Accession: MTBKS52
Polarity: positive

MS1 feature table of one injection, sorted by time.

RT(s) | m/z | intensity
936 | 480.442 | 3.7e1
936 | 528.540 | 3.5e1
936 | 651.647 | 3.5e1
936 | 138.976 | 2.6e1
936 | 527.238 | 2.2e1
936 | 667.684 | 2.0e1
937 | 526.517 | 7.2e1
937 | 496.478 | 6.6e1
937 | 600.534 | 4.6e1
937 | 243.880 | 4.0e1
937 | 509.483 | 3.5e1
937 | 675.640 | 3.0e1
937 | 551.527 | 5.8e1
937 | 101.509 | 2.5e1
937 | 679.672 | 2.3e1
937 | 452.401 | 2.2e1
938 | 579.556 | 6.5e1
938 | 140.996 | 6.2e1
938 | 575.523 | 4.7e1
938 | 595.584 | 4.5e1
938 | 558.506 | 4.4e1
938 | 469.439 | 1.4e1
938 | 577.531 | 6.1e1
938 | 553.543 | 5.8e1
938 | 661.645 | 3.8e1
938 | 657.604 | 2.0e1
938 | 464.424 | 1.7e1
938 | 471.458 | 1.3e1
939 | 567.558 | 6.1e1
939 | 572.517 | 4.7e1
939 | 541.552 | 4.2e1
939 | 706.708 | 3.5e1
939 | 615.544 | 3.2e1
939 | 673.632 | 2.9e1
939 | 110.017 | 1.5e1
939 | 465.262 | 1.4e1
939 | 171.148 | 1.3e1
939 | 226.950 | 3.4e1
939 | 466.424 | 2.6e1
939 | 101.007 | 2.1e1
939 | 369.282 | 1.4e1
939 | 245.875 | 1.3e1
939 | 149.928 | 1.3e1
940 | 498.499 | 5.6e1
940 | 601.534 | 3.5e1
940 | 670.623 | 3.4e1
940 | 605.566 | 6.3e1
940 | 607.589 | 5.5e1
940 | 614.552 | 5.5e1
940 | 603.557 | 4.7e1
940 | 555.560 | 4.1e1
940 | 649.641 | 3.7e1
940 | 675.652 | 3.4e1
940 | 514.517 | 3.0e1
940 | 399.302 | 2.3e1
940 | 105.953 | 1.3e1
941 | 558.494 | 4.6e1
941 | 468.442 | 3.5e1
941 | 243.882 | 3.3e1
941 | 103.959 | 2.6e1
941 | 726.672 | 2.3e1
941 | 408.335 | 1.8e1
941 | 683.634 | 1.5e1
941 | 656.596 | 4.5e1
941 | 470.459 | 3.8e1
941 | 513.510 | 3.3e1
941 | 385.336 | 3.2e1
941 | 547.504 | 2.6e1
941 | 102.090 | 2.0e1
942 | 484.471 | 5.4e1
942 | 609.599 | 4.5e1
942 | 182.957 | 3.9e1
942 | 521.485 | 3.6e1
942 | 504.445 | 3.3e1
942 | 509.478 | 3.3e1
942 | 165.993 | 2.3e1
942 | 486.491 | 2.2e1
942 | 438.381 | 1.1e1
942 | 575.515 | 4.4e1
942 | 542.554 | 4.3e1
942 | 484.482 | 4.3e1
942 | 712.643 | 2.9e1
942 | 483.471 | 2.8e1
942 | 599.516 | 1.9e1
942 | 430.909 | 1.9e1
942 | 100.958 | 1.1e1
943 | 638.635 | 6.6e1
943 | 539.526 | 5.9e1
943 | 628.574 | 5.6e1
943 | 623.621 | 5.4e1
943 | 525.512 | 5.4e1
943 | 677.657 | 3.9e1
943 | 146.980 | 2.9e1
943 | 472.487 | 1.8e1
943 | 481.442 | 1.4e1
943 | 249.906 | 1.1e1
943 | 567.551 | 5.6e1
943 | 637.631 | 5.0e1
943 | 686.642 | 4.6e1
943 | 145.956 | 4.5e1
943 | 680.688 | 4.1e1
943 | 101.505 | 2.0e1
943 | 747.718 | 1.3e1
944 | 569.566 | 4.4e1
944 | 587.517 | 3.7e1
944 | 427.329 | 3.2e1
944 | 685.635 | 3.0e1
944 | 715.667 | 2.0e1
944 | 579.562 | 6.2e1
944 | 674.649 | 5.5e1
944 | 652.655 | 5.1e1
944 | 633.594 | 4.6e1
944 | 541.540 | 4.4e1
944 | 700.654 | 3.3e1
944 | 478.431 | 2.6e1
944 | 458.465 | 2.1e1
944 | 722.735 | 1.9e1
945 | 650.649 | 7.3e1
945 | 140.990 | 5.7e1
945 | 482.464 | 4.7e1
945 | 690.686 | 4.3e1
945 | 535.494 | 4.1e1
945 | 597.613 | 3.4e1
945 | 547.481 | 2.8e1
945 | 696.622 | 2.1e1
945 | 454.425 | 1.7e1
945 | 498.497 | 5.3e1
945 | 482.454 | 5.1e1
945 | 603.556 | 5.0e1
945 | 518.461 | 3.9e1
945 | 754.714 | 1.7e1
945 | 741.676 | 1.3e1
946 | 593.576 | 7.0e1
946 | 563.527 | 5.3e1
946 | 532.481 | 5.0e1
946 | 611.613 | 3.9e1
946 | 584.607 | 3.7e1
946 | 659.629 | 3.5e1
946 | 687.654 | 3.4e1
946 | 643.592 | 3.2e1
946 | 705.687 | 2.6e1
946 | 443.338 | 2.1e1
946 | 442.432 | 1.1e1
946 | 607.578 | 6.9e1
946 | 605.566 | 6.3e1
946 | 569.581 | 5.4e1
946 | 652.665 | 5.3e1
946 | 635.615 | 5.2e1
946 | 639.650 | 4.7e1
946 | 561.505 | 4.6e1
946 | 691.675 | 3.2e1
946 | 143.068 | 2.5e1
946 | 545.482 | 2.2e1
946 | 101.011 | 2.2e1
946 | 471.324 | 1.7e1
946 | 485.464 | 1.7e1
946 | 355.271 | 1.5e1
947 | 577.540 | 6.3e1
947 | 583.585 | 4.0e1
947 | 718.697 | 3.2e1
947 | 505.245 | 2.6e1
947 | 748.761 | 1.8e1
947 | 678.666 | 5.9e1
947 | 537.514 | 5.0e1
947 | 507.261 | 4.6e1
947 | 500.516 | 2.5e1
947 | 165.988 | 1.8e1
947 | 786.736 | 1.3e1
948 | 597.601 | 4.3e1
948 | 542.555 | 3.8e1
948 | 158.961 | 3.5e1
948 | 715.683 | 2.1e1
948 | 110.015 | 1.2e1
948 | 498.489 | 5.4e1
948 | 686.650 | 4.8e1
948 | 649.636 | 4.6e1
948 | 692.690 | 4.4e1
948 | 533.478 | 2.7e1
949 | 642.585 | 5.6e1
949 | 555.558 | 5.3e1
949 | 140.992 | 5.1e1
949 | 407.325 | 4.7e1
949 | 570.581 | 4.5e1
949 | 182.962 | 4.4e1
949 | 670.613 | 3.6e1
949 | 395.215 | 3.0e1
949 | 674.642 | 6.8e1
949 | 700.644 | 4.1e1
949 | 718.708 | 3.6e1
949 | 497.477 | 3.0e1
949 | 500.509 | 2.7e1
949 | 223.989 | 2.2e1
950 | 629.574 | 3.3e1
950 | 732.721 | 2.7e1
950 | 701.670 | 2.5e1
950 | 697.652 | 1.9e1
950 | 421.323 | 1.4e1
950 | 695.707 | 1.3e1
950 | 529.365 | 3.8e1
950 | 514.524 | 3.2e1
